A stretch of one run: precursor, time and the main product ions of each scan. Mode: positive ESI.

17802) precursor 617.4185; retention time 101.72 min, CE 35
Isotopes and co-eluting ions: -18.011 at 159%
m/z 598.4644 (100)
m/z 599.5285 (91)
m/z 524.2272 (34)
m/z 581.5711 (24)
m/z 525.3824 (23)
m/z 559.7505 (19)
m/z 221.1796 (14)
m/z 600.6393 (11)
m/z 207.0519 (11)
m/z 557.6414 (11)

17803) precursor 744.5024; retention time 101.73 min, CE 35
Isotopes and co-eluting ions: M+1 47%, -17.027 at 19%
m/z 726.5048 (100)
m/z 239.1041 (35)
m/z 685.5009 (30)
m/z 414.3493 (24)
m/z 584.1115 (21)
m/z 712.5901 (20)
m/z 519.2273 (18)
m/z 291.3021 (18)
m/z 467.1585 (18)
m/z 342.1108 (17)

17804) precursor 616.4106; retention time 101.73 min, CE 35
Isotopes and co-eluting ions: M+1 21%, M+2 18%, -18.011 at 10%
m/z 597.5502 (100)
m/z 598.5612 (29)
m/z 557.3640 (27)
m/z 523.4281 (25)
m/z 579.4677 (18)
m/z 221.2158 (14)
m/z 299.2701 (10)
m/z 333.0964 (8)
m/z 541.4551 (8)
m/z 569.6991 (8)

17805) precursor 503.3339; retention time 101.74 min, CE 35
m/z 485.4685 (100)
m/z 373.1536 (21)
m/z 415.0027 (21)
m/z 467.5207 (19)
m/z 445.5459 (18)
m/z 472.4500 (18)
m/z 281.2307 (15)
m/z 443.7333 (14)
m/z 457.6921 (12)
m/z 429.2475 (11)

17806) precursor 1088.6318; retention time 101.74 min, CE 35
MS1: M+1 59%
m/z 807.4932 (100)
m/z 754.6813 (86)
m/z 814.2793 (85)
m/z 836.0231 (82)
m/z 1042.1450 (78)
m/z 803.7118 (76)
m/z 315.6593 (74)
m/z 899.6322 (61)
m/z 1069.6531 (59)
m/z 1071.2197 (54)

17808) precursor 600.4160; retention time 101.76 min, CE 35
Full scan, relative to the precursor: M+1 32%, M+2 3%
m/z 581.5038 (100)
m/z 582.5428 (72)
m/z 291.2292 (34)
m/z 564.4811 (29)
m/z 221.1462 (28)
m/z 507.3566 (26)
m/z 431.2728 (24)
m/z 233.0828 (23)
m/z 508.3969 (20)
m/z 255.2406 (19)

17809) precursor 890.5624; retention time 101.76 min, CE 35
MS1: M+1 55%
m/z 871.6816 (100)
m/z 872.7199 (59)
m/z 829.7291 (43)
m/z 733.5330 (30)
m/z 789.4676 (27)
m/z 855.2847 (23)
m/z 726.2662 (23)
m/z 854.6690 (22)
m/z 831.7471 (20)
m/z 521.5895 (18)

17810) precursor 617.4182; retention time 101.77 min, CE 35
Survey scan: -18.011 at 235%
m/z 598.4683 (100)
m/z 599.4624 (70)
m/z 525.5480 (14)
m/z 559.4191 (14)
m/z 225.0423 (9)
m/z 419.5010 (9)
m/z 335.2723 (9)
m/z 580.4111 (9)
m/z 589.5756 (9)
m/z 308.6769 (9)

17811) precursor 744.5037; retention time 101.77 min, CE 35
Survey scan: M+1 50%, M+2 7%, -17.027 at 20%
m/z 726.9284 (100)
m/z 491.5732 (81)
m/z 725.8168 (62)
m/z 449.1714 (42)
m/z 235.1262 (39)
m/z 702.9319 (32)
m/z 431.3276 (32)
m/z 490.4276 (31)
m/z 727.8140 (29)
m/z 702.1331 (26)

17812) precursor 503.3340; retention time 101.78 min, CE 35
m/z 485.3606 (100)
m/z 484.3793 (34)
m/z 457.2078 (22)
m/z 461.4854 (21)
m/z 271.1405 (18)
m/z 453.3719 (15)
m/z 418.8878 (13)
m/z 443.3131 (13)
m/z 224.8215 (12)
m/z 428.4341 (11)

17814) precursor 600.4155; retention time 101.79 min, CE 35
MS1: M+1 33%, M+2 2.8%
m/z 581.5065 (100)
m/z 582.4167 (89)
m/z 507.4247 (61)
m/z 221.1235 (41)
m/z 563.5806 (33)
m/z 291.2207 (32)
m/z 508.5064 (30)
m/z 299.1360 (23)
m/z 391.3235 (22)
m/z 287.2354 (20)

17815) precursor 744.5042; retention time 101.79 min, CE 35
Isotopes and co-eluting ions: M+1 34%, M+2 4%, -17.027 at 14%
m/z 726.6570 (100)
m/z 684.5073 (81)
m/z 569.6411 (73)
m/z 449.2011 (62)
m/z 676.4600 (57)
m/z 580.2360 (56)
m/z 702.6348 (54)
m/z 262.0383 (49)
m/z 725.7228 (48)
m/z 629.5894 (46)

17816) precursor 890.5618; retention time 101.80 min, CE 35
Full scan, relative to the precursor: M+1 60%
m/z 871.7558 (100)
m/z 802.3165 (29)
m/z 843.5749 (29)
m/z 468.3947 (27)
m/z 816.1888 (26)
m/z 872.7247 (26)
m/z 831.5313 (23)
m/z 805.7407 (22)
m/z 725.6979 (22)
m/z 757.9523 (21)

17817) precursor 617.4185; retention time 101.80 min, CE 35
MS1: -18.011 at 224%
m/z 598.6467 (100)
m/z 599.7137 (49)
m/z 524.5499 (24)
m/z 580.6247 (12)
m/z 559.3319 (11)
m/z 584.3455 (11)
m/z 286.1876 (11)
m/z 556.4811 (10)
m/z 233.2462 (10)
m/z 281.0182 (10)

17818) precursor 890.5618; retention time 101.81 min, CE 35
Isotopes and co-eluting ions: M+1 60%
m/z 855.2459 (100)
m/z 873.7285 (79)
m/z 872.7440 (72)
m/z 739.5394 (31)
m/z 833.6184 (30)
m/z 757.6327 (30)
m/z 831.2293 (26)
m/z 691.4667 (22)
m/z 756.1485 (21)
m/z 525.5849 (21)

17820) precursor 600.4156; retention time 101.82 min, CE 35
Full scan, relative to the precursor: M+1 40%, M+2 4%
m/z 581.4749 (100)
m/z 582.5885 (90)
m/z 507.3996 (48)
m/z 221.2558 (36)
m/z 563.4770 (20)
m/z 520.3485 (20)
m/z 237.2227 (19)
m/z 564.5251 (17)
m/z 291.2996 (17)
m/z 391.4165 (17)

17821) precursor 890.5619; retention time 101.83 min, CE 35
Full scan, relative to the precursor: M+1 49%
m/z 871.7725 (100)
m/z 872.7736 (93)
m/z 755.8658 (41)
m/z 840.8138 (34)
m/z 832.5406 (24)
m/z 831.7790 (22)
m/z 577.4725 (20)
m/z 665.0640 (20)
m/z 595.3563 (20)
m/z 611.1161 (19)

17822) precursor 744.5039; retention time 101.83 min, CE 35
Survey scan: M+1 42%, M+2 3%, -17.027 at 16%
m/z 583.5766 (100)
m/z 727.4238 (34)
m/z 709.8221 (7)
m/z 581.6526 (7)
m/z 573.5167 (6)
m/z 497.0297 (6)
m/z 607.6507 (5)
m/z 407.2294 (5)
m/z 691.7043 (5)
m/z 673.5968 (5)

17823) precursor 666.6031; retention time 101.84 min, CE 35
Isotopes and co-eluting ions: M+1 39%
m/z 648.2208 (100)
m/z 606.5986 (23)
m/z 649.4173 (16)
m/z 497.3979 (13)
m/z 247.2710 (13)
m/z 442.4742 (12)
m/z 623.3558 (12)
m/z 341.3770 (11)
m/z 460.2409 (11)
m/z 637.3982 (11)

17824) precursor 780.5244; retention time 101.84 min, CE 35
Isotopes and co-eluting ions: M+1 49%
m/z 762.6707 (100)
m/z 761.8546 (81)
m/z 763.6816 (49)
m/z 606.4249 (40)
m/z 528.8831 (38)
m/z 635.7880 (37)
m/z 616.5040 (36)
m/z 701.5632 (26)
m/z 735.3336 (23)
m/z 725.0165 (23)

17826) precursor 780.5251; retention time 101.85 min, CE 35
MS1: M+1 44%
m/z 762.6060 (100)
m/z 527.5897 (69)
m/z 635.5036 (49)
m/z 595.4623 (41)
m/z 721.6584 (27)
m/z 748.5794 (25)
m/z 503.5284 (22)
m/z 528.2803 (18)
m/z 618.5660 (18)
m/z 478.4764 (17)

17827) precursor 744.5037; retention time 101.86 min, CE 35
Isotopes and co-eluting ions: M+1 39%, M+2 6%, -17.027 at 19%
m/z 583.5933 (100)
m/z 727.6591 (11)
m/z 491.4601 (7)
m/z 565.4244 (7)
m/z 691.5737 (6)
m/z 493.3384 (5)
m/z 709.6042 (5)
m/z 673.6100 (4)
m/z 687.7850 (4)
m/z 487.3835 (4)

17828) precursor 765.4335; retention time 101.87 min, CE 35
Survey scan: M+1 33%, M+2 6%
m/z 601.5050 (100)
m/z 746.4919 (43)
m/z 747.6958 (32)
m/z 434.3184 (19)
m/z 611.5267 (18)
m/z 703.5612 (16)
m/z 497.3883 (14)
m/z 597.2924 (13)
m/z 568.8074 (12)
m/z 589.7294 (12)

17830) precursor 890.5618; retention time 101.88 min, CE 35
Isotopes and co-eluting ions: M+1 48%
m/z 873.5014 (100)
m/z 872.6380 (65)
m/z 855.6247 (55)
m/z 709.2086 (48)
m/z 844.7745 (33)
m/z 854.8107 (32)
m/z 805.8122 (26)
m/z 862.9227 (26)
m/z 833.8445 (25)
m/z 585.5804 (25)

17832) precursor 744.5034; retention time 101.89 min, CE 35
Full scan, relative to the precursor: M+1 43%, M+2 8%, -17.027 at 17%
m/z 583.6280 (100)
m/z 727.6118 (10)
m/z 581.7481 (6)
m/z 565.6616 (4)
m/z 709.6646 (4)
m/z 691.6097 (3)
m/z 493.4271 (3)
m/z 673.6600 (3)
m/z 637.5417 (2)

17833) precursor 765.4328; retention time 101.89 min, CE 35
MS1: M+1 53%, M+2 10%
m/z 746.5978 (100)
m/z 601.3863 (91)
m/z 747.6505 (90)
m/z 728.7769 (47)
m/z 719.6808 (37)
m/z 721.3406 (34)
m/z 558.6285 (25)
m/z 701.4148 (25)
m/z 575.6697 (23)
m/z 729.5688 (22)

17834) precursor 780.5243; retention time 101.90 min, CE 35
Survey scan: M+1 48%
m/z 617.4667 (100)
m/z 763.8945 (65)
m/z 763.2243 (56)
m/z 525.4911 (40)
m/z 613.6072 (26)
m/z 669.4132 (25)
m/z 599.5414 (23)
m/z 764.5722 (21)
m/z 593.3902 (19)
m/z 693.4712 (19)

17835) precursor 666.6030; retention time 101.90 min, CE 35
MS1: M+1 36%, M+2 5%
m/z 610.3176 (100)
m/z 648.8085 (100)
m/z 648.1268 (84)
m/z 607.4537 (63)
m/z 649.5715 (59)
m/z 597.9742 (40)
m/z 275.3364 (32)
m/z 606.2966 (31)
m/z 651.4161 (29)
m/z 605.5100 (25)

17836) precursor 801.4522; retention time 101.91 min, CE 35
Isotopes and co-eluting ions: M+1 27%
m/z 523.1962 (100)
m/z 783.4696 (91)
m/z 782.4922 (61)
m/z 520.9053 (47)
m/z 621.4285 (42)
m/z 493.3484 (33)
m/z 744.8630 (33)
m/z 622.3871 (33)
m/z 593.4388 (28)
m/z 743.8883 (23)

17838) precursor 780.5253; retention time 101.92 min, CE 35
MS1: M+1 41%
m/z 617.4302 (100)
m/z 763.5795 (69)
m/z 737.6253 (24)
m/z 463.4819 (20)
m/z 721.5583 (17)
m/z 593.5800 (13)
m/z 669.3219 (13)
m/z 568.1335 (13)
m/z 470.4426 (12)
m/z 583.7318 (12)

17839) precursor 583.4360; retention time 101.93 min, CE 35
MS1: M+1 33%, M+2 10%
m/z 565.5148 (100)
m/z 491.5269 (66)
m/z 509.4439 (32)
m/z 473.4147 (21)
m/z 547.4922 (15)
m/z 353.3477 (8)
m/z 393.3348 (7)
m/z 527.4891 (7)
m/z 529.4951 (6)
m/z 485.5397 (6)

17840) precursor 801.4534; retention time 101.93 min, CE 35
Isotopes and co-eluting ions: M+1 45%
m/z 523.3881 (100)
m/z 595.4453 (65)
m/z 782.7205 (60)
m/z 741.9160 (40)
m/z 622.4352 (31)
m/z 549.5321 (28)
m/z 621.4180 (22)
m/z 593.3727 (22)
m/z 520.3442 (21)
m/z 594.5212 (20)

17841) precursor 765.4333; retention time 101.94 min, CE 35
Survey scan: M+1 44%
m/z 746.3413 (100)
m/z 601.3927 (90)
m/z 729.7615 (63)
m/z 706.5544 (50)
m/z 414.2504 (44)
m/z 705.5369 (43)
m/z 748.2245 (43)
m/z 653.7208 (39)
m/z 747.2299 (37)
m/z 623.9613 (36)

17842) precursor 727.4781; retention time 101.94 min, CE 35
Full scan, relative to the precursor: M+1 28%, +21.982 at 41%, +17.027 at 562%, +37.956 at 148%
m/z 509.4388 (100)
m/z 527.5187 (98)
m/z 709.5385 (85)
m/z 235.2522 (44)
m/z 583.5287 (43)
m/z 215.2541 (41)
m/z 673.2916 (40)
m/z 409.2846 (39)
m/z 301.1950 (39)
m/z 251.1985 (37)

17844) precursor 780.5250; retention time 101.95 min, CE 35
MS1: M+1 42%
m/z 617.4665 (100)
m/z 763.3583 (57)
m/z 669.5161 (36)
m/z 723.8251 (28)
m/z 609.5770 (25)
m/z 502.5189 (25)
m/z 581.5673 (20)
m/z 527.5466 (20)
m/z 721.6115 (14)
m/z 321.2968 (13)

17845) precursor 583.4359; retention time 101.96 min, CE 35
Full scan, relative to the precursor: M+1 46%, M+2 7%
m/z 565.4462 (100)
m/z 491.5075 (69)
m/z 509.4733 (28)
m/z 473.5537 (21)
m/z 547.5182 (14)
m/z 325.2593 (7)
m/z 513.3704 (7)
m/z 353.3985 (7)
m/z 395.4750 (6)
m/z 529.5514 (6)

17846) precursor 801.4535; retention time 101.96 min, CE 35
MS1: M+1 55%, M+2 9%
m/z 783.4507 (100)
m/z 595.4166 (60)
m/z 523.3710 (57)
m/z 593.5334 (43)
m/z 782.3971 (40)
m/z 622.5467 (38)
m/z 535.3640 (28)
m/z 741.5286 (27)
m/z 594.7435 (23)
m/z 743.5153 (22)

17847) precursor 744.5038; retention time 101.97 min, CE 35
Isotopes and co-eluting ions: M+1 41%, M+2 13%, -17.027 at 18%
m/z 583.6233 (100)
m/z 727.7401 (8)
m/z 581.6030 (6)
m/z 709.6973 (5)
m/z 691.8622 (4)
m/z 595.5386 (3)
m/z 726.9838 (3)
m/z 673.5336 (2)
m/z 685.4650 (2)

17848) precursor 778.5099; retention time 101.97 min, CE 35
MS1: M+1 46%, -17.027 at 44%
m/z 760.4836 (100)
m/z 733.8892 (87)
m/z 721.1926 (67)
m/z 761.3810 (63)
m/z 441.5005 (55)
m/z 735.3564 (54)
m/z 660.6320 (41)
m/z 312.3383 (34)
m/z 715.5715 (32)
m/z 543.3693 (27)

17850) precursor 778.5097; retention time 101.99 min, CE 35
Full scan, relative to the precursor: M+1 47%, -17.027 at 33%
m/z 760.6435 (100)
m/z 696.7394 (62)
m/z 761.8066 (49)
m/z 478.4182 (37)
m/z 451.3414 (32)
m/z 367.4225 (31)
m/z 448.3320 (31)
m/z 437.4539 (30)
m/z 734.3535 (29)
m/z 742.8133 (29)

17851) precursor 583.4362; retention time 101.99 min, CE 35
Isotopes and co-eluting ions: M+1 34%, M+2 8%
m/z 565.4674 (100)
m/z 491.5326 (62)
m/z 509.5909 (25)
m/z 473.5790 (22)
m/z 547.4892 (8)
m/z 513.5148 (6)
m/z 499.3602 (6)
m/z 275.1234 (6)
m/z 365.4299 (5)
m/z 529.5299 (5)

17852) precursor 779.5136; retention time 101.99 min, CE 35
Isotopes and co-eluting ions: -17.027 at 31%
m/z 761.6013 (100)
m/z 595.7466 (38)
m/z 527.4695 (31)
m/z 744.8703 (29)
m/z 615.8019 (28)
m/z 335.3014 (22)
m/z 552.3734 (19)
m/z 703.7381 (19)
m/z 719.3529 (17)
m/z 760.8071 (16)

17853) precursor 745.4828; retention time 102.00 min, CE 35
m/z 583.5692 (100)
m/z 727.6363 (11)
m/z 709.6528 (6)
m/z 581.6821 (6)
m/z 691.6139 (5)
m/z 491.4575 (3)
m/z 663.6230 (3)
m/z 625.5035 (3)
m/z 726.7527 (2)
m/z 505.4946 (2)

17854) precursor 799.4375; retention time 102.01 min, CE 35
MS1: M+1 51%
m/z 781.2042 (100)
m/z 507.3119 (70)
m/z 549.4013 (58)
m/z 521.5320 (38)
m/z 519.3839 (37)
m/z 701.5522 (28)
m/z 331.1853 (18)
m/z 741.7294 (15)
m/z 547.6741 (12)
m/z 743.4694 (11)

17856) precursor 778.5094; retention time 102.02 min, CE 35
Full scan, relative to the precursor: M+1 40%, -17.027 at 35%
m/z 759.6074 (100)
m/z 613.4393 (52)
m/z 716.4852 (50)
m/z 537.6800 (48)
m/z 531.6732 (38)
m/z 587.5493 (30)
m/z 470.2854 (27)
m/z 719.5074 (27)
m/z 705.6537 (26)
m/z 495.5009 (23)

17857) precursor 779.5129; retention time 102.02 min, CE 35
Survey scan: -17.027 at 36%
m/z 733.5787 (100)
m/z 761.6219 (95)
m/z 527.6601 (59)
m/z 743.6129 (48)
m/z 534.4782 (40)
m/z 509.3769 (38)
m/z 615.6890 (34)
m/z 457.4194 (28)
m/z 379.3555 (27)
m/z 721.9610 (27)

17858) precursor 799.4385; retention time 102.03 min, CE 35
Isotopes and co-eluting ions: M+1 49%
m/z 781.6665 (100)
m/z 507.2216 (59)
m/z 549.3799 (40)
m/z 519.5662 (22)
m/z 521.5527 (18)
m/z 780.6669 (15)
m/z 663.7521 (11)
m/z 743.6093 (11)
m/z 599.5516 (10)
m/z 507.8725 (10)

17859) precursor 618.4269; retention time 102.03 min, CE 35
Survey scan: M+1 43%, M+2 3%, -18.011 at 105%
m/z 599.5070 (100)
m/z 525.4175 (96)
m/z 600.5052 (41)
m/z 352.3248 (22)
m/z 581.4514 (18)
m/z 221.1740 (17)
m/z 391.3881 (11)
m/z 431.3564 (11)
m/z 559.4355 (8)
m/z 378.2051 (8)

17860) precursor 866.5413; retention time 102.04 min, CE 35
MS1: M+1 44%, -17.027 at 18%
m/z 848.3036 (100)
m/z 829.3712 (72)
m/z 807.7474 (47)
m/z 549.1325 (33)
m/z 646.0382 (33)
m/z 740.6046 (32)
m/z 604.0474 (30)
m/z 820.9105 (29)
m/z 847.3529 (28)
m/z 469.2818 (28)

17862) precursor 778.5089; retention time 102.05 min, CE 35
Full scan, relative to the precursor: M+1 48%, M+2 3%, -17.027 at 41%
m/z 761.7095 (100)
m/z 762.7236 (47)
m/z 760.7205 (44)
m/z 607.5328 (37)
m/z 319.3724 (27)
m/z 719.7285 (24)
m/z 529.6885 (24)
m/z 421.3878 (23)
m/z 453.1751 (21)
m/z 747.6179 (20)

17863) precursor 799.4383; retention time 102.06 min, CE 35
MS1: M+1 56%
m/z 507.2643 (100)
m/z 549.4265 (80)
m/z 781.6357 (69)
m/z 780.9354 (56)
m/z 521.3378 (32)
m/z 519.3761 (32)
m/z 743.2689 (21)
m/z 503.3249 (19)
m/z 770.7272 (15)
m/z 303.3724 (12)

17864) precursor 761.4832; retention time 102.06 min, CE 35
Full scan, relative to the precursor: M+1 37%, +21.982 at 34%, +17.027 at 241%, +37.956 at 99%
m/z 742.8762 (100)
m/z 743.7578 (94)
m/z 507.3994 (52)
m/z 745.1402 (48)
m/z 565.6984 (41)
m/z 681.6129 (35)
m/z 605.8010 (33)
m/z 683.8565 (31)
m/z 579.6324 (30)
m/z 501.5526 (29)

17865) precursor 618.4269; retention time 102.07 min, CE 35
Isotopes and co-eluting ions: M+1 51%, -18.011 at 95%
m/z 525.4182 (100)
m/z 599.4440 (83)
m/z 600.5413 (50)
m/z 352.2417 (45)
m/z 221.1110 (28)
m/z 581.5164 (22)
m/z 526.4550 (20)
m/z 538.4079 (18)
m/z 391.3392 (17)
m/z 337.3066 (11)

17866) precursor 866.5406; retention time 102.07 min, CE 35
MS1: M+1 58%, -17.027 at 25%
m/z 848.5370 (100)
m/z 681.4102 (68)
m/z 555.3841 (41)
m/z 583.9899 (33)
m/z 819.8845 (33)
m/z 695.1875 (32)
m/z 696.9389 (32)
m/z 744.6621 (25)
m/z 421.4409 (24)
m/z 793.9295 (24)

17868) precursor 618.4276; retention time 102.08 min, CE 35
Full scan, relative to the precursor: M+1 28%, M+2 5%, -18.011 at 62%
m/z 525.4681 (100)
m/z 599.5450 (92)
m/z 352.2675 (47)
m/z 600.5292 (36)
m/z 221.0819 (17)
m/z 526.4575 (16)
m/z 538.4623 (16)
m/z 581.5677 (15)
m/z 391.3312 (14)
m/z 365.3676 (13)

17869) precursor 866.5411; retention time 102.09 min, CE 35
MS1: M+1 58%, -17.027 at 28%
m/z 821.6816 (100)
m/z 735.2027 (91)
m/z 794.6164 (88)
m/z 849.8631 (87)
m/z 382.2481 (75)
m/z 848.1092 (74)
m/z 677.6888 (60)
m/z 683.5921 (47)
m/z 689.4815 (45)
m/z 770.9244 (43)

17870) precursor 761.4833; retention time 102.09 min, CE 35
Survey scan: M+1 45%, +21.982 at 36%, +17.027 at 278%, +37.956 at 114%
m/z 743.3229 (100)
m/z 587.6091 (46)
m/z 597.5308 (44)
m/z 705.5876 (37)
m/z 715.4609 (33)
m/z 703.5161 (32)
m/z 745.6317 (31)
m/z 507.4149 (31)
m/z 272.3224 (30)
m/z 509.4528 (29)

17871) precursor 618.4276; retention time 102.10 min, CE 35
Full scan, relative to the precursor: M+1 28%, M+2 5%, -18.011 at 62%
m/z 538.4415 (100)
m/z 352.3010 (94)
m/z 600.4349 (80)
m/z 526.5759 (39)
m/z 601.4577 (32)
m/z 472.4065 (21)
m/z 582.4821 (20)
m/z 391.3268 (19)
m/z 325.3405 (19)
m/z 365.3408 (16)

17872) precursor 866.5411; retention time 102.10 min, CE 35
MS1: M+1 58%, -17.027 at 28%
m/z 849.5877 (100)
m/z 848.5959 (48)
m/z 821.9655 (36)
m/z 685.1825 (34)
m/z 823.6262 (32)
m/z 733.5899 (23)
m/z 835.6075 (23)
m/z 551.6367 (14)
m/z 593.5483 (13)
m/z 820.7292 (11)

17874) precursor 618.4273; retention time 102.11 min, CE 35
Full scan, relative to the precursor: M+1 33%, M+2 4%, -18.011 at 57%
m/z 538.3843 (100)
m/z 352.2780 (65)
m/z 600.4999 (62)
m/z 526.4301 (36)
m/z 601.5342 (25)
m/z 472.3234 (23)
m/z 325.3118 (17)
m/z 221.1413 (16)
m/z 365.3567 (14)
m/z 525.4990 (13)

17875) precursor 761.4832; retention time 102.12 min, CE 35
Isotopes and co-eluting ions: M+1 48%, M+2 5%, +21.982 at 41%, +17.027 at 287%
m/z 507.2106 (100)
m/z 715.7180 (74)
m/z 743.6902 (74)
m/z 591.6294 (69)
m/z 436.4880 (39)
m/z 632.4545 (36)
m/z 629.6986 (35)
m/z 655.6788 (31)
m/z 733.8995 (30)
m/z 448.5316 (29)

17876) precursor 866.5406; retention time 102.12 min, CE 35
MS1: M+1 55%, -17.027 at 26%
m/z 849.0533 (100)
m/z 849.8431 (52)
m/z 601.2956 (18)
m/z 821.6339 (18)
m/z 733.5649 (16)
m/z 781.5990 (12)
m/z 553.7291 (11)
m/z 466.0797 (11)
m/z 575.0063 (10)
m/z 651.0500 (10)

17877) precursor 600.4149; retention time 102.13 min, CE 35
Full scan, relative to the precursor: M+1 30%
m/z 582.4460 (100)
m/z 583.5122 (45)
m/z 520.3819 (25)
m/z 564.4828 (23)
m/z 508.4277 (23)
m/z 221.2384 (22)
m/z 352.3263 (15)
m/z 378.4336 (13)
m/z 313.3391 (13)
m/z 286.1698 (11)

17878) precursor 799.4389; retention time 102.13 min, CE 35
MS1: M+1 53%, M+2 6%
m/z 507.2747 (100)
m/z 781.6401 (90)
m/z 782.5831 (81)
m/z 549.4271 (81)
m/z 508.2160 (25)
m/z 522.2635 (24)
m/z 519.5314 (21)
m/z 548.7991 (21)
m/z 555.9622 (19)
m/z 744.4799 (17)

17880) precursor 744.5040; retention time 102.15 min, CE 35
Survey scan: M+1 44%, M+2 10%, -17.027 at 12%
m/z 726.7438 (100)
m/z 545.5185 (37)
m/z 491.8630 (28)
m/z 610.3234 (26)
m/z 702.4214 (25)
m/z 223.0453 (23)
m/z 700.5199 (21)
m/z 556.8478 (20)
m/z 572.6779 (18)
m/z 463.2993 (18)

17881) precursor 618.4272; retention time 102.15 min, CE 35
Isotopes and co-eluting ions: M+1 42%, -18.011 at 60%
m/z 538.3707 (100)
m/z 352.2881 (91)
m/z 600.4468 (71)
m/z 526.4359 (46)
m/z 472.4270 (24)
m/z 601.5496 (23)
m/z 221.1050 (18)
m/z 582.5015 (17)
m/z 353.4361 (17)
m/z 325.2600 (17)

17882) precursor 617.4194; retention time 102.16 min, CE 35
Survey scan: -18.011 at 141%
m/z 525.5048 (100)
m/z 599.4656 (85)
m/z 598.4866 (24)
m/z 221.1180 (19)
m/z 581.5201 (18)
m/z 524.4398 (10)
m/z 299.3192 (9)
m/z 225.0289 (7)
m/z 209.2004 (6)
m/z 327.2325 (6)

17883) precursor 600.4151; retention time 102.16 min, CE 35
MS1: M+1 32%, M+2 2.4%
m/z 582.4655 (100)
m/z 583.4307 (50)
m/z 508.5004 (22)
m/z 564.4702 (21)
m/z 520.4042 (20)
m/z 221.2140 (17)
m/z 509.4263 (15)
m/z 237.0199 (14)
m/z 325.4047 (14)
m/z 286.2622 (14)

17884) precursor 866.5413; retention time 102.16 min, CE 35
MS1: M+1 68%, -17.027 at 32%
m/z 849.1888 (100)
m/z 831.2281 (12)
m/z 521.3643 (12)
m/z 685.2195 (9)
m/z 733.4983 (7)
m/z 649.5169 (6)
m/z 485.5527 (6)
m/z 839.2959 (6)
m/z 804.8088 (5)
m/z 708.8438 (5)

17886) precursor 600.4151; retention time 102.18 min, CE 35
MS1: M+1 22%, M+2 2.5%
m/z 581.4724 (100)
m/z 582.4620 (85)
m/z 221.0384 (48)
m/z 507.5172 (41)
m/z 391.3340 (25)
m/z 299.3455 (22)
m/z 563.4927 (21)
m/z 508.4792 (20)
m/z 564.5285 (19)
m/z 419.4389 (18)

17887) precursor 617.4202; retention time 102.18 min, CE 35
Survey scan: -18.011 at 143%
m/z 599.4979 (100)
m/z 598.4929 (91)
m/z 525.4156 (72)
m/z 581.5667 (34)
m/z 524.3937 (25)
m/z 559.4791 (17)
m/z 221.1072 (12)
m/z 391.4091 (11)
m/z 466.3983 (10)
m/z 431.4227 (9)

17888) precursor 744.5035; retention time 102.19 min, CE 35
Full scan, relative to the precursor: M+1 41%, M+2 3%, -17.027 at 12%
m/z 726.0616 (100)
m/z 726.8886 (89)
m/z 478.4863 (85)
m/z 698.4327 (74)
m/z 699.8752 (51)
m/z 567.5015 (45)
m/z 582.4047 (44)
m/z 239.1440 (39)
m/z 433.3136 (38)
m/z 507.4598 (37)

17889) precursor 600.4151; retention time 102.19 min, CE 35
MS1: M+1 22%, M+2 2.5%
m/z 582.4771 (100)
m/z 583.4609 (48)
m/z 564.4637 (31)
m/z 221.1344 (29)
m/z 508.4321 (21)
m/z 365.3607 (21)
m/z 520.3578 (17)
m/z 352.3874 (14)
m/z 509.4816 (14)
m/z 299.2669 (12)

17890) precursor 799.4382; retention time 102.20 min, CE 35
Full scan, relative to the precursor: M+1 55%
m/z 507.2538 (100)
m/z 781.5572 (38)
m/z 549.4308 (35)
m/z 743.7859 (18)
m/z 743.1820 (16)
m/z 741.6876 (15)
m/z 687.4562 (14)
m/z 519.7122 (13)
m/z 550.4337 (13)
m/z 782.5335 (11)

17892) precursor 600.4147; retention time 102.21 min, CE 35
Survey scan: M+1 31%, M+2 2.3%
m/z 581.4332 (100)
m/z 582.4981 (76)
m/z 221.0954 (51)
m/z 507.4942 (46)
m/z 391.3597 (31)
m/z 564.4857 (29)
m/z 508.4233 (18)
m/z 431.3936 (17)
m/z 419.4543 (17)
m/z 233.2702 (16)

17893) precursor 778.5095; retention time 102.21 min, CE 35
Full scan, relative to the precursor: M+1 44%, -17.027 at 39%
m/z 762.4749 (100)
m/z 736.9908 (53)
m/z 761.7046 (48)
m/z 763.1331 (44)
m/z 652.4888 (41)
m/z 720.6644 (29)
m/z 592.4494 (29)
m/z 563.7486 (28)
m/z 610.5396 (27)
m/z 625.2521 (26)

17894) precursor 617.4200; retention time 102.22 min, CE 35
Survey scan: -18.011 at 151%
m/z 598.4536 (100)
m/z 599.4736 (91)
m/z 525.4160 (64)
m/z 524.4412 (35)
m/z 221.1543 (27)
m/z 373.3513 (23)
m/z 584.9005 (20)
m/z 581.7240 (17)
m/z 429.3816 (15)
m/z 559.5858 (11)

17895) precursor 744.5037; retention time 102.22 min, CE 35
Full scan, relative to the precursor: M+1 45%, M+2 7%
m/z 726.6347 (100)
m/z 239.0022 (18)
m/z 502.7406 (17)
m/z 601.5587 (14)
m/z 508.2636 (14)
m/z 685.2454 (11)
m/z 594.3699 (10)
m/z 708.8633 (9)
m/z 449.1993 (9)
m/z 688.6110 (8)

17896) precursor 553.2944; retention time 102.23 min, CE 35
m/z 277.2564 (100)
m/z 319.1780 (32)
m/z 159.0372 (9)
m/z 161.1617 (9)
m/z 401.2471 (8)
m/z 365.3829 (7)
m/z 243.1595 (6)
m/z 377.4169 (6)
m/z 235.1575 (5)
m/z 535.5947 (4)

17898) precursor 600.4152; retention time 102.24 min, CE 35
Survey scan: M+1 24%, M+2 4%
m/z 581.4835 (100)
m/z 582.4510 (68)
m/z 221.1475 (39)
m/z 507.4625 (35)
m/z 391.2760 (24)
m/z 564.4706 (22)
m/z 563.4398 (18)
m/z 431.4894 (18)
m/z 377.2253 (16)
m/z 207.1455 (14)

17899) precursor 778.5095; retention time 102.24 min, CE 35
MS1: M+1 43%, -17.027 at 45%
m/z 763.7557 (100)
m/z 713.9724 (77)
m/z 659.5806 (66)
m/z 762.6761 (65)
m/z 480.1548 (57)
m/z 527.4310 (55)
m/z 721.6243 (52)
m/z 682.8017 (46)
m/z 462.4799 (43)
m/z 614.7973 (43)

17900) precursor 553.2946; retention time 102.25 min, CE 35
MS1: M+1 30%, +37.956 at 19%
m/z 277.2111 (100)
m/z 319.1656 (32)
m/z 161.1623 (8)
m/z 158.9708 (8)
m/z 377.3589 (7)
m/z 243.1438 (6)
m/z 235.2253 (5)
m/z 401.3068 (3)
m/z 393.3345 (3)
m/z 535.5118 (3)

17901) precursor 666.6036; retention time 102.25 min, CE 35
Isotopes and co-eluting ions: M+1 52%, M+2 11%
m/z 638.4134 (100)
m/z 606.4903 (99)
m/z 648.0342 (91)
m/z 649.0805 (75)
m/z 639.5660 (55)
m/z 609.5839 (42)
m/z 465.5151 (39)
m/z 649.8299 (39)
m/z 548.2803 (34)
m/z 577.4977 (34)

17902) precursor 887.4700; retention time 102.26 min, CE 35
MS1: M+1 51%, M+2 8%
m/z 723.4689 (100)
m/z 868.5670 (42)
m/z 593.4474 (32)
m/z 594.2708 (24)
m/z 534.3577 (17)
m/z 869.5500 (7)
m/z 631.3563 (7)
m/z 715.4922 (6)
m/z 590.8996 (6)
m/z 687.2466 (5)

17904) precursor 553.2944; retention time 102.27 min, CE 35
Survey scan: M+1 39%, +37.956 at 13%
m/z 277.2020 (100)
m/z 319.1013 (35)
m/z 159.0053 (8)
m/z 161.1420 (7)
m/z 377.2699 (7)
m/z 243.1336 (5)
m/z 235.2193 (4)
m/z 535.4538 (3)
m/z 393.2758 (3)
m/z 401.2618 (2)

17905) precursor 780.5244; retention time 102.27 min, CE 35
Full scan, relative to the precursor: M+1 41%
m/z 762.1847 (100)
m/z 533.7137 (76)
m/z 527.5547 (74)
m/z 763.6703 (66)
m/z 735.6902 (60)
m/z 708.8649 (53)
m/z 639.2877 (51)
m/z 723.6716 (36)
m/z 749.4089 (35)
m/z 589.3432 (33)

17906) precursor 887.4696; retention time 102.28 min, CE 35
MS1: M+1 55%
m/z 723.4634 (100)
m/z 868.7449 (28)
m/z 594.4276 (24)
m/z 593.4500 (13)
m/z 869.7786 (11)
m/z 534.5017 (10)
m/z 851.3870 (8)
m/z 727.4370 (6)
m/z 611.5388 (4)
m/z 840.8204 (4)

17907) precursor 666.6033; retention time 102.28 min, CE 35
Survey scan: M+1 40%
m/z 648.3767 (100)
m/z 610.4188 (56)
m/z 638.4562 (52)
m/z 620.6752 (33)
m/z 606.5020 (24)
m/z 608.5512 (23)
m/z 313.2321 (23)
m/z 609.6631 (22)
m/z 649.6370 (21)
m/z 336.3964 (18)

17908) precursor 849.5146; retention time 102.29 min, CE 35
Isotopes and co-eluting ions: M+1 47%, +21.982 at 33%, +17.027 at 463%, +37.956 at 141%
m/z 635.4341 (100)
m/z 830.6717 (26)
m/z 831.8531 (23)
m/z 282.3500 (18)
m/z 547.5159 (13)
m/z 715.6086 (13)
m/z 802.6639 (12)
m/z 821.8306 (11)
m/z 265.1360 (10)
m/z 833.1517 (10)

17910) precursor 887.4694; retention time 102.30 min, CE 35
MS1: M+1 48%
m/z 723.4481 (100)
m/z 594.3622 (25)
m/z 868.6891 (23)
m/z 593.4029 (10)
m/z 869.7607 (6)
m/z 534.4393 (6)
m/z 533.4020 (3)
m/z 802.4177 (3)
m/z 575.5413 (3)
m/z 731.1839 (3)

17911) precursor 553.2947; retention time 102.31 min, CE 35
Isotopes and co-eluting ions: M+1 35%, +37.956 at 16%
m/z 277.2023 (100)
m/z 319.0910 (34)
m/z 278.2914 (25)
m/z 159.0195 (11)
m/z 161.1705 (9)
m/z 320.0914 (8)
m/z 377.2775 (7)
m/z 243.0306 (7)
m/z 235.1455 (4)
m/z 536.5159 (3)

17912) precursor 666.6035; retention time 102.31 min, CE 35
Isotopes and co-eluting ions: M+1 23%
m/z 648.1576 (100)
m/z 459.8138 (37)
m/z 638.6916 (33)
m/z 606.4256 (28)
m/z 609.6838 (26)
m/z 608.3626 (22)
m/z 496.3006 (22)
m/z 620.4489 (19)
m/z 508.1431 (15)
m/z 610.4114 (14)

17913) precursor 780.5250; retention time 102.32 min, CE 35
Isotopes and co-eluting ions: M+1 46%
m/z 763.1828 (100)
m/z 764.0273 (70)
m/z 613.3273 (33)
m/z 498.7256 (26)
m/z 669.1002 (21)
m/z 593.5121 (18)
m/z 709.6823 (18)
m/z 543.6943 (18)
m/z 652.5347 (17)
m/z 305.2888 (16)

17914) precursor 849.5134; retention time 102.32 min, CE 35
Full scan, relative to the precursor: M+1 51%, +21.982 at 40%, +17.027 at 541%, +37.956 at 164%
m/z 635.2463 (100)
m/z 831.9116 (58)
m/z 830.7279 (31)
m/z 591.4107 (16)
m/z 454.8389 (16)
m/z 496.4386 (15)
m/z 700.2495 (14)
m/z 665.4819 (12)
m/z 737.6880 (11)
m/z 529.6645 (11)

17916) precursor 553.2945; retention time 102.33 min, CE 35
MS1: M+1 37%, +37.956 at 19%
m/z 277.2409 (100)
m/z 319.1696 (36)
m/z 278.3046 (24)
m/z 161.1203 (9)
m/z 159.0055 (9)
m/z 320.1859 (8)
m/z 243.0925 (7)
m/z 377.3931 (6)
m/z 535.4465 (4)
m/z 235.0973 (4)

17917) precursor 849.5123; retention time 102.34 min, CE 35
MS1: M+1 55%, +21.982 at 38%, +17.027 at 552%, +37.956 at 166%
m/z 635.3846 (100)
m/z 831.5406 (36)
m/z 282.0975 (15)
m/z 547.3337 (14)
m/z 309.0834 (14)
m/z 519.4568 (12)
m/z 643.4520 (11)
m/z 569.0178 (10)
m/z 355.2858 (10)
m/z 820.8107 (10)

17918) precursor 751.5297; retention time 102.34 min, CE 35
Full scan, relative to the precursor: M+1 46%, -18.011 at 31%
m/z 691.4570 (100)
m/z 692.4623 (42)
m/z 719.4195 (35)
m/z 593.3946 (27)
m/z 575.3748 (14)
m/z 720.4626 (13)
m/z 733.7248 (11)
m/z 576.3636 (10)
m/z 473.3104 (9)
m/z 515.2545 (8)

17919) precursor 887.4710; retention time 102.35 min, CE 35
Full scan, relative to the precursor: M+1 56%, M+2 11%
m/z 723.4464 (100)
m/z 724.5436 (43)
m/z 869.5627 (16)
m/z 595.4971 (15)
m/z 594.4390 (12)
m/z 870.5948 (12)
m/z 559.5874 (7)
m/z 593.4669 (4)
m/z 465.2548 (3)
m/z 775.8397 (3)

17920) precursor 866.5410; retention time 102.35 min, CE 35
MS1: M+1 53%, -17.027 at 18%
m/z 850.4403 (100)
m/z 849.8287 (99)
m/z 686.2899 (54)
m/z 733.5270 (23)
m/z 685.4890 (19)
m/z 503.2446 (13)
m/z 521.3301 (12)
m/z 823.7178 (11)
m/z 504.3293 (11)
m/z 831.8578 (9)

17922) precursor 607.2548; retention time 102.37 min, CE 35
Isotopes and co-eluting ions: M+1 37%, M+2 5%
m/z 547.3687 (100)
m/z 579.3923 (82)
m/z 519.4099 (15)
m/z 580.3517 (13)
m/z 548.3903 (11)
m/z 589.2499 (6)
m/z 487.3235 (4)
m/z 561.4083 (4)
m/z 575.4202 (3)
m/z 529.3765 (3)

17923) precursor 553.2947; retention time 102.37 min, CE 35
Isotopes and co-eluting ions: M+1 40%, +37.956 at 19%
m/z 277.2022 (100)
m/z 319.0970 (35)
m/z 278.2142 (25)
m/z 159.0693 (10)
m/z 320.1742 (10)
m/z 161.1546 (10)
m/z 377.3199 (6)
m/z 535.4484 (6)
m/z 243.0847 (5)
m/z 235.1132 (4)

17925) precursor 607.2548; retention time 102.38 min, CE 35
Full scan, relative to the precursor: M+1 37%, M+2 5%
m/z 547.3926 (100)
m/z 579.4239 (95)
m/z 548.3647 (40)
m/z 580.4009 (36)
m/z 519.3540 (15)
m/z 589.3552 (6)
m/z 520.4180 (5)
m/z 487.3168 (4)
m/z 549.3935 (4)
m/z 575.3500 (4)

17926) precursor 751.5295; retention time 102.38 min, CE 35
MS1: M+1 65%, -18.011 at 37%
m/z 691.3979 (100)
m/z 692.4064 (38)
m/z 719.4398 (26)
m/z 593.5243 (23)
m/z 720.3356 (12)
m/z 733.5347 (12)
m/z 594.3877 (8)
m/z 547.4264 (8)
m/z 575.4076 (7)
m/z 515.2749 (6)

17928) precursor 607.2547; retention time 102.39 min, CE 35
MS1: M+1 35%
m/z 547.3100 (100)
m/z 579.3780 (96)
m/z 519.3286 (14)
m/z 580.3932 (14)
m/z 548.4380 (13)
m/z 589.3872 (6)
m/z 487.2819 (5)
m/z 575.4371 (4)
m/z 529.2592 (4)
m/z 561.4442 (3)

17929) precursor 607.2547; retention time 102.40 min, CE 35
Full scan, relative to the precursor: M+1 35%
m/z 547.3303 (100)
m/z 579.3834 (97)
m/z 548.3742 (38)
m/z 580.3981 (36)
m/z 519.3788 (16)
m/z 520.3990 (6)
m/z 589.3638 (6)
m/z 487.3775 (5)
m/z 549.3525 (4)
m/z 575.4973 (4)

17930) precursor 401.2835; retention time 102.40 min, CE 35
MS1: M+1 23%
m/z 187.1863 (100)
m/z 317.1838 (98)
m/z 145.0218 (47)
m/z 383.3675 (40)
m/z 209.0429 (30)
m/z 265.2248 (27)
m/z 221.0524 (27)
m/z 343.2702 (25)
m/z 173.0812 (24)
m/z 278.2267 (24)

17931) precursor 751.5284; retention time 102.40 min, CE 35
m/z 691.4238 (100)
m/z 692.4775 (63)
m/z 593.4239 (21)
m/z 575.3881 (20)
m/z 719.4718 (17)
m/z 594.5075 (16)
m/z 720.5582 (14)
m/z 733.6491 (10)
m/z 515.2302 (9)
m/z 732.9971 (6)

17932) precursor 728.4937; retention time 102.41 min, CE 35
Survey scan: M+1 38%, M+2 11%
m/z 710.4507 (100)
m/z 684.7822 (29)
m/z 709.2709 (25)
m/z 566.4205 (21)
m/z 683.6973 (19)
m/z 465.1740 (18)
m/z 711.6337 (18)
m/z 701.6751 (17)
m/z 476.7565 (16)
m/z 665.6608 (15)

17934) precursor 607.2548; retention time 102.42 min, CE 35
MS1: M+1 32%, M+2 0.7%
m/z 547.3309 (100)
m/z 579.3984 (95)
m/z 580.4589 (16)
m/z 519.3455 (15)
m/z 548.4236 (15)
m/z 589.3527 (7)
m/z 487.2787 (5)
m/z 561.4425 (3)
m/z 529.2857 (3)
m/z 575.3566 (2)

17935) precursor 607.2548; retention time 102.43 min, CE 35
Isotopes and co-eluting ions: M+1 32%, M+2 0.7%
m/z 547.3840 (100)
m/z 579.3929 (95)
m/z 548.3651 (40)
m/z 580.4094 (40)
m/z 519.3832 (15)
m/z 589.3994 (7)
m/z 520.3998 (6)
m/z 487.2771 (4)
m/z 575.3991 (3)
m/z 561.4579 (3)

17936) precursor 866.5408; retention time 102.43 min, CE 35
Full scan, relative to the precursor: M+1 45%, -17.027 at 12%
m/z 820.6906 (100)
m/z 680.3045 (71)
m/z 640.5490 (65)
m/z 681.4528 (63)
m/z 787.6820 (55)
m/z 654.3073 (53)
m/z 285.3046 (51)
m/z 831.0716 (49)
m/z 847.5553 (47)
m/z 695.8316 (45)

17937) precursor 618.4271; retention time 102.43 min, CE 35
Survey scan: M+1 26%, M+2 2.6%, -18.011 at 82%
m/z 525.4721 (100)
m/z 599.4631 (56)
m/z 600.5132 (45)
m/z 526.4529 (29)
m/z 352.3759 (28)
m/z 221.1074 (23)
m/z 538.5515 (15)
m/z 581.4610 (13)
m/z 582.4759 (7)
m/z 391.2990 (7)

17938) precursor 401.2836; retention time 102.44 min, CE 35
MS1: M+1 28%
m/z 187.1401 (100)
m/z 317.2247 (63)
m/z 145.0353 (46)
m/z 383.2697 (43)
m/z 265.2658 (33)
m/z 209.1788 (25)
m/z 278.2011 (25)
m/z 221.2265 (23)
m/z 173.1823 (21)
m/z 197.1299 (20)

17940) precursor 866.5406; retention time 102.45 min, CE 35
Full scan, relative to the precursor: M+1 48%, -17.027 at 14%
m/z 847.9433 (100)
m/z 739.7231 (52)
m/z 848.9802 (47)
m/z 659.4818 (33)
m/z 681.4617 (33)
m/z 777.5936 (32)
m/z 754.7308 (28)
m/z 753.6393 (25)
m/z 822.0466 (25)
m/z 737.4577 (24)

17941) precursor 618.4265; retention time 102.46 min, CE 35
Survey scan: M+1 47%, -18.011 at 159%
m/z 525.4453 (100)
m/z 599.5317 (87)
m/z 600.5790 (46)
m/z 221.1167 (25)
m/z 526.4949 (20)
m/z 581.4848 (16)
m/z 352.4131 (11)
m/z 431.3457 (8)
m/z 563.5501 (7)
m/z 511.4825 (6)

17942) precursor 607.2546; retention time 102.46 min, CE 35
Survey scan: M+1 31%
m/z 548.2767 (100)
m/z 580.3680 (93)
m/z 549.3782 (18)
m/z 581.4111 (17)
m/z 520.2559 (15)
m/z 590.3393 (6)
m/z 488.4305 (4)
m/z 562.2363 (3)
m/z 576.4310 (3)
m/z 521.3120 (3)

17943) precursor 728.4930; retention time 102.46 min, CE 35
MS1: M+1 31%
m/z 556.3425 (100)
m/z 569.7161 (94)
m/z 710.2100 (86)
m/z 583.6478 (72)
m/z 642.6520 (65)
m/z 420.4014 (52)
m/z 683.2222 (47)
m/z 560.8738 (37)
m/z 684.6464 (37)
m/z 711.2063 (33)

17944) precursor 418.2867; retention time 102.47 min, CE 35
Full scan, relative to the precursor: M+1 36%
m/z 400.3460 (100)
m/z 362.3571 (72)
m/z 209.1742 (64)
m/z 265.1692 (61)
m/z 357.2617 (60)
m/z 375.3083 (57)
m/z 385.3510 (53)
m/z 403.3378 (51)
m/z 235.2179 (48)
m/z 213.1391 (48)

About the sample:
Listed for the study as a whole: Petroselinum crispum, blank sample
Mass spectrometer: LTQ-FT (Thermo Fisher Scientific)
Sample: organism: Petroselinum crispum; treatment: cultivation shelf grown; tissue: shoot; cultivar: Paramount
Project: LC-MS analysis of parsley
